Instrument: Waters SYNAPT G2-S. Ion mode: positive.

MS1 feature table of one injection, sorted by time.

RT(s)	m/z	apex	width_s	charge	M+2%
820	457.282	1.3e3	55	-	-
820	494.578	1.2e3	6	-	-
820	95.053	8.4e2	81	-	-
820	599.463	7.2e2	52	-	-
820	583.488	6.6e2	55	-	-
820	457.301	6.2e2	34	-	-
820	208.152	6.0e2	17	-	-
820	720.557	6.0e2	60	-	-
820	421.360	5.7e2	13	-	-
820	536.180	5.4e2	27	-	-
822	270.279	7.8e3	9	1	-
822	162.097	6.8e2	55	-	-
822	196.152	6.7e2	36	-	-
822	123.060	5.1e2	109	-	-
824	282.280	1.6e3	9	-	-
824	181.140	7.8e2	57	-	-
824	200.141	5.8e2	92	-	-
824	215.101	5.3e2	54	-	-
824	931.806	5.1e2	53	-	-
827	550.645	5.5e3	21	1	8
827	640.607	2.1e3	13	1	-
827	165.108	1.9e3	109	-	-
827	188.089	8.5e2	62	-	-
827	123.085	7.5e2	64	-	-
827	154.111	5.5e2	107	-	-
827	703.574	5.3e2	87	-	-
829	111.072	1.0e3	70	-	-
829	640.613	9.9e2	17	-	-
829	233.149	6.3e2	94	-	-
831	610.600	1.5e3	8	1	-
831	548.441	7.6e2	21	-	-
831	761.603	6.6e2	27	-	-
833	413.274	4.3e3	11	1	-
833	429.249	2.7e3	11	-	-
833	135.073	4.8e2	29	-	-
835	112.080	3.3e3	112	1	-
835	393.304	2.8e3	13	-	-
835	149.018	1.3e3	13	-	-
835	181.104	1.1e3	52	-	-
835	409.280	1.1e3	13	-	-
835	193.105	5.7e2	40	-	-
839	153.108	5.4e3	105	-	-
839	110.065	4.8e3	110	-	-
839	151.092	4.6e3	109	-	-
839	122.065	3.8e3	96	-	-
839	136.081	3.5e3	92	-	-
839	163.093	3.4e3	81	-	-
839	177.109	2.0e3	102	-	-
839	192.120	1.8e3	101	-	-
839	134.065	1.8e3	77	-	-
839	109.069	1.8e3	101	-	-
839	180.120	1.8e3	93	-	-
839	148.081	1.8e3	61	-	-
839	167.124	1.3e3	94	-	-
839	176.089	1.3e3	38	-	-
839	217.117	1.3e3	45	-	-
839	204.121	1.1e3	74	-	-
839	453.795	1.0e3	51	-	-
839	219.133	9.1e2	56	-	-
839	231.133	8.8e2	55	-	-
839	173.076	8.6e2	15	-	-
839	135.061	8.4e2	75	-	-
839	125.076	8.3e2	55	-	-
839	121.070	7.8e2	19	-	-
839	203.126	6.9e2	36	-	-
839	98.064	6.7e2	17	-	-
839	169.103	6.1e2	32	-	-
839	70.058	5.9e2	100	-	-
839	146.066	5.6e2	13	-	-
839	243.133	5.5e2	34	-	-
839	147.061	5.3e2	83	-	-
839	164.076	5.2e2	56	-	-
839	174.073	5.2e2	68	-	-
839	228.122	5.1e2	13	-	-
839	245.149	5.0e2	99	-	-
839	132.049	4.9e2	45	-	-
839	152.076	4.8e2	92	-	-
839	93.038	4.8e2	81	-	-
841	150.097	1.9e3	111	-	-
841	97.962	1.9e3	85	-	-
841	137.076	1.7e3	85	-	-
841	161.077	1.4e3	79	-	-
841	206.136	1.2e3	23	-	-
841	152.113	1.1e3	99	-	-
841	202.105	1.0e3	76	-	-
841	325.275	8.8e2	10	-	-
841	107.054	7.6e2	19	-	-
841	706.541	6.8e2	13	-	-
841	205.117	6.0e2	17	-	-
841	441.329	5.9e2	28	-	-
841	241.117	5.7e2	30	-	-
841	203.101	4.7e2	51	-	-
841	285.095	4.6e2	64	-	-
843	696.677	7.7e2	15	1	-
843	551.520	5.4e2	90	-	-
843	258.146	5.1e2	31	-	-
843	176.100	5.1e2	25	-	-
845	149.077	3.2e3	88	-	-
845	140.076	7.4e2	51	-	-
845	442.309	4.8e2	54	-	-
845	218.152	4.8e2	76	-	-
847	796.648	2.3e3	21	1	-
847	164.088	6.2e2	62	-	-
847	722.576	5.0e2	33	-	-
848	124.081	3.9e3	109	-	-
848	178.104	1.8e3	96	-	-
848	190.105	1.5e3	97	-	-
848	142.092	4.7e2	82	-	-
852	97.069	1.2e3	80	-	-
852	489.219	6.8e2	19	-	-
852	83.053	5.6e2	101	-	-
852	326.217	4.9e2	34	-	-
854	666.666	8.2e2	18	1	-
854	931.799	6.5e2	29	-	-
854	154.092	4.6e2	100	-	-
856	733.566	1.0e3	43	-	-
856	584.492	7.1e2	15	-	-
856	182.185	6.7e2	44	-	-
856	706.534	6.6e2	54	-	-
856	216.121	4.8e2	28	-	-
858	666.660	8.4e2	19	1	-
858	635.507	8.1e2	22	2	-
858	761.599	7.3e2	18	1	-
858	839.333	7.2e2	11	1	-
858	496.433	6.8e2	12	-	-
858	747.583	6.7e2	18	1	-
858	540.461	5.8e2	8	-	-
859	228.267	6.6e2	17	-	-
859	301.078	4.6e2	26	-	-
861	705.534	1.8e3	18	-	-
861	719.549	1.3e3	20	1	-
861	391.349	1.3e3	10	-	-
861	947.785	8.7e2	19	-	-
861	385.277	8.6e2	9	-	-
861	707.539	5.5e2	21	-	-
861	122.918	5.5e2	16	-	-
862	839.323	1.2e3	16	-	-
862	947.775	1.1e3	23	1	-
862	717.534	5.6e2	11	-	-
862	948.775	5.3e2	25	-	-
865	523.617	1.1e3	11	-	-
865	273.167	5.7e2	23	-	-
866	189.109	6.6e2	16	-	-
866	242.924	5.4e2	16	-	-
866	258.898	5.4e2	14	-	-
866	785.310	5.3e2	4	-	-
868	752.617	2.1e3	12	1	14
868	522.612	2.0e3	16	-	-
868	691.518	1.1e3	20	1	-
869	235.166	6.1e2	14	-	-
869	621.398	4.7e2	16	-	-
870	733.576	6.1e2	14	-	-
874	338.344	2.1e3	9	-	-
874	99.962	1.0e3	13	-	-
874	122.958	1.0e3	11	-	-
874	78.992	6.9e2	10	-	-
874	101.957	6.0e2	10	-	-
874	143.975	5.1e2	9	-	-
874	570.434	5.1e2	14	-	-
874	100.503	5.1e2	8	-	-
875	98.955	1.6e4	11	-	-
875	139.982	1.1e4	10	-	-
875	100.950	6.1e3	11	-	-
875	141.977	3.6e3	11	-	-
875	124.958	2.7e3	10	-	-
875	115.957	1.5e3	12	-	-
875	90.500	1.2e3	13	-	-
875	99.505	1.2e3	11	-	-
875	165.986	1.1e3	10	-	-
875	143.953	1.1e3	10	-	-
875	126.953	1.1e3	10	-	-
875	117.953	9.7e2	8	-	-
875	102.948	7.9e2	9	-	-
875	91.498	7.4e2	10	-	-
875	69.987	7.2e2	11	-	-
875	248.860	5.6e2	9	-	-
875	243.881	5.1e2	8	-	-
875	167.982	5.1e2	11	-	-
875	104.947	4.7e2	8	-	-
878	84.952	1.1e4	8	-	-
878	232.888	2.9e3	6	-	-
878	125.980	1.9e3	6	-	-
878	230.888	1.7e3	8	-	-
878	140.989	1.5e3	9	-	-
878	234.883	1.1e3	6	-	-
878	184.880	1.1e3	8	-	-
878	97.984	7.9e2	6	-	-
878	186.998	6.1e2	6	-	-
878	225.910	5.3e2	8	-	-
881	453.795	4.6e3	12	-	-
881	262.856	9.2e2	7	-	-
881	241.884	5.0e2	10	-	-
881	490.831	4.5e2	12	-	-
885	92.960	5.6e2	16	-	-
887	111.084	1.5e3	6	-	-
890	126.965	8.3e2	9	-	-
891	131.924	8.7e2	11	-	-
891	142.971	6.3e2	14	-	-
891	133.922	5.3e2	11	-	-
893	101.943	1.5e3	11	-	-
